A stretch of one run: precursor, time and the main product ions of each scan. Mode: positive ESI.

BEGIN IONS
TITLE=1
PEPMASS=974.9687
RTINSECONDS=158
637.3039 100
659.2856 74
638.3097 24
654.3303 19
581.2420 14
660.2867 12
655.3439 6
END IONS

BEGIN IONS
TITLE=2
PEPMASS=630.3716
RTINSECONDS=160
630.3802 100
531.2722 55
600.3175 16
119.0846 11
397.2016 7
100.1112 7
411.1907 6
355.0752 5
613.4984 5
600.8293 5
END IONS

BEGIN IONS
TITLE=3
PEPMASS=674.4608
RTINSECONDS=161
674.4590 100
545.2991 24
637.2935 23
323.1901 23
267.1237 21
415.1707 15
657.4515 14
545.3331 14
527.3097 13
527.2877 13
END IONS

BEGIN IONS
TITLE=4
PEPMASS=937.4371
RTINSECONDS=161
659.2854 100
937.4386 92
301.1402 38
END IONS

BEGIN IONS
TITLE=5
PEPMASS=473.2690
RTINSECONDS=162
473.2676 100
59.0634 16
413.2784 6
372.2784 4
293.2426 4
342.3632 3
293.2507 2
413.2482 1
END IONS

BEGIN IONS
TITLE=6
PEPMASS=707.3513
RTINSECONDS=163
707.3569 100
71.0628 13
175.1174 3
177.1332 3
429.2422 3
647.2618 2
553.2498 2
647.4449 2
659.2962 1
587.4182 1
END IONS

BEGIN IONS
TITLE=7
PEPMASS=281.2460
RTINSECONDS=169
151.0274 100
150.0265 75
149.0223 49
207.0925 17
281.2456 9
206.0880 7
205.0831 5
END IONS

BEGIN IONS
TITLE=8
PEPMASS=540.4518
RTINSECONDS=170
505.4246 100
523.4372 67
487.4203 32
469.4047 24
540.4493 12
237.1813 10
184.0732 7
159.0792 7
363.3259 7
459.4303 7
END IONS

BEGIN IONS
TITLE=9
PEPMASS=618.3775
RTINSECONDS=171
618.3783 100
88.1121 29
339.2498 7
531.2671 6
338.2441 4
340.2502 3
616.5128 2
469.3372 2
263.1349 2
119.0918 2
END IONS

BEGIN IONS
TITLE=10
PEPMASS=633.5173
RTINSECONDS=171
633.5213 100
59.0628 12
616.4182 2
102.1220 2
353.2041 2
601.4336 1
241.0655 1
101.1061 1
491.2021 1
573.3804 1
END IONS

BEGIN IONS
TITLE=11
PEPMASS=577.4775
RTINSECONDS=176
577.4781 100
559.4648 44
541.4547 7
405.3748 5
391.3571 5
279.2300 5
532.2815 4
560.2993 4
415.3558 3
465.3474 2
END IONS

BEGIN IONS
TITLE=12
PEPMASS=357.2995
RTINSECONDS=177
339.2864 100
265.2558 67
340.3577 47
256.9651 38
247.2408 29
341.0939 24
296.9496 20
88.1140 20
296.9889 13
269.0110 13
END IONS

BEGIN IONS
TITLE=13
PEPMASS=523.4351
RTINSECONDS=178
523.4414 100
506.4257 73
505.4233 56
184.0713 22
488.4175 21
470.4032 21
487.4097 16
506.3947 10
463.2953 9
487.3841 7
END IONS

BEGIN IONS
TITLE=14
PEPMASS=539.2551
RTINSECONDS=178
539.2528 100
159.0815 24
521.3732 17
184.0723 11
261.1125 10
504.4228 9
175.0162 9
483.1997 8
131.0848 8
522.4073 7
END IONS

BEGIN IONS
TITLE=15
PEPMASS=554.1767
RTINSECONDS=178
371.0994 100
355.0686 66
554.1749 28
223.0633 21
281.0510 18
266.9973 16
207.0312 10
297.0824 8
537.1513 8
519.1276 4
END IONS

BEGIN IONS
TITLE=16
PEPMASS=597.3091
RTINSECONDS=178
597.3083 100
562.4915 31
579.5099 20
281.2482 18
544.4789 15
317.2713 12
59.0624 9
580.5006 9
561.4816 9
579.4788 6
END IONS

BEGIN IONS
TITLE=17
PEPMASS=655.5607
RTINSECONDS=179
655.5597 100
638.3064 34
582.2442 12
59.0622 7
426.3377 3
581.2416 3
444.3505 3
337.0185 2
526.1722 2
582.2941 2
END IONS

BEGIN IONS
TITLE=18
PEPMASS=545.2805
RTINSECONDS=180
435.1672 100
545.2784 50
229.0005 35
183.0408 15
379.1051 12
165.0322 4
END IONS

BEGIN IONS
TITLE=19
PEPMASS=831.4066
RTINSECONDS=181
553.2531 100
831.4016 23
301.1389 9
657.4344 5
END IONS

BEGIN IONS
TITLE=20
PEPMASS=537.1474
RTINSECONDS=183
443.3569 100
371.1012 92
537.1462 77
477.2469 61
355.0729 60
371.0822 44
355.0501 40
281.0511 35
520.4058 32
475.0526 31
END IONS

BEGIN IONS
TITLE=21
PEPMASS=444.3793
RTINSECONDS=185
444.3789 100
59.0631 25
427.3700 10
381.3654 9
310.2081 8
324.2287 4
408.3995 4
384.2541 4
363.3712 3
391.3794 2
END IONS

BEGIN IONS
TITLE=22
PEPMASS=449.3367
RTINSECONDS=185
449.3389 100
59.0630 39
431.3454 4
367.2792 3
367.2654 3
389.2574 2
325.0325 2
88.1132 2
367.3112 2
END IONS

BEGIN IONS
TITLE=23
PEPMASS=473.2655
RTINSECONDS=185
473.2632 100
88.1137 11
59.0633 9
471.7624 7
420.3922 7
438.3502 2
413.2680 2
220.1886 1
219.1698 1
88.0795 1
END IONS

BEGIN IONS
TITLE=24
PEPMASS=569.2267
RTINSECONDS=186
569.2340 100
534.4562 55
552.4790 21
551.4553 16
516.4524 13
552.4550 12
516.4258 9
465.2681 7
59.0597 4
266.2209 2
END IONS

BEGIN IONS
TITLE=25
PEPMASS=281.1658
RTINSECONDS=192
151.0275 100
150.0254 85
149.0232 56
281.1644 26
207.0905 19
206.0905 6
121.0282 4
123.0334 4
205.0827 4
122.0309 4
END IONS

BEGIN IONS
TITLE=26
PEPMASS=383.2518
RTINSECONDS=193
323.2251 100
383.2517 43
301.1384 9
END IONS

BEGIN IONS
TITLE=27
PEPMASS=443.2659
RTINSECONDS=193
323.2248 100
443.2650 59
309.2093 47
383.2462 24
END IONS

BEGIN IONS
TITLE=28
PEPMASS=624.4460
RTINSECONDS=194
431.3846 100
624.4434 80
165.0899 30
607.4213 15
END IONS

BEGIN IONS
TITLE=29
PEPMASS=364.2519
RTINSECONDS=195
323.2270 100
329.2963 95
347.3075 69
364.2548 18
255.2607 16
327.2905 16
328.2957 10
151.0968 9
253.2515 9
329.1961 8
END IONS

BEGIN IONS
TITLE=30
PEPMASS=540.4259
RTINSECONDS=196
540.4268 100
523.4038 59
253.1055 34
191.1052 25
165.0918 15
505.4217 8
487.4033 7
211.0989 7
189.0907 5
207.1045 5
END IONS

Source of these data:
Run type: pooled QC
Method: QTOF positive mode
Study: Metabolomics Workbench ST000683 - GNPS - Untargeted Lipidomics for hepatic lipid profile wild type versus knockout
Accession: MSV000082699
